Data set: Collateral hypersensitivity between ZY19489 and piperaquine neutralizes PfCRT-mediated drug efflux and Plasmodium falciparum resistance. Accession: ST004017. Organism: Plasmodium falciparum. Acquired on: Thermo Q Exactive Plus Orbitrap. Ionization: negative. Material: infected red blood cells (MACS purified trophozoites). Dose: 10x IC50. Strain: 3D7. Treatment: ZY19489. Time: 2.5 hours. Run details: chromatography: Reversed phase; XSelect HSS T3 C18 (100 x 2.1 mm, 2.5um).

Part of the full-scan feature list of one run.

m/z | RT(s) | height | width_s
248.187 | 30 | 1.1e5 | 357
187.010 | 50 | 1.0e5 | 5
201.026 | 51 | 4.3e5 | 5
283.029 | 54 | 7.8e4 | 19
141.034 | 55 | 6.8e4 | 2
340.199 | 67 | 1.0e5 | 130
141.062 | 67 | 9.3e4 | 13
309.212 | 67 | 5.9e4 | 207
141.000 | 68 | 1.3e5 | 4
141.035 | 68 | 1.1e5 | 6
209.005 | 68 | 3.9e5 | 24
251.052 | 68 | 1.4e5 | 18
306.982 | 68 | 1.0e5 | 21
701.025 | 68 | 9.7e4 | 15
121.031 | 68 | 9.1e4 | 11
140.973 | 68 | 6.5e4 | 11
169.049 | 69 | 4.0e5 | 22
141.029 | 69 | 1.4e5 | 2
240.993 | 69 | 5.8e4 | 11
374.007 | 69 | 5.5e4 | 8
716.999 | 70 | 7.1e4 | 13
174.957 | 70 | 5.5e4 | 6
333.055 | 70 | 1.1e5 | 15
634.996 | 70 | 8.0e4 | 13
227.102 | 70 | 6.8e4 | 9
783.029 | 70 | 5.7e4 | 11
127.002 | 71 | 5.7e5 | 26
537.018 | 71 | 1.9e5 | 17
418.975 | 71 | 1.8e5 | 10
210.000 | 71 | 1.0e5 | 10
292.003 | 71 | 8.2e4 | 10
145.098 | 71 | 6.7e4 | 9
731.015 | 71 | 5.4e5 | 8
373.012 | 71 | 3.6e5 | 21
797.044 | 71 | 3.3e5 | 8
127.997 | 71 | 2.8e5 | 8
455.015 | 71 | 2.2e5 | 20
582.982 | 71 | 1.9e5 | 9
500.978 | 71 | 1.6e5 | 9
619.022 | 71 | 1.2e5 | 11
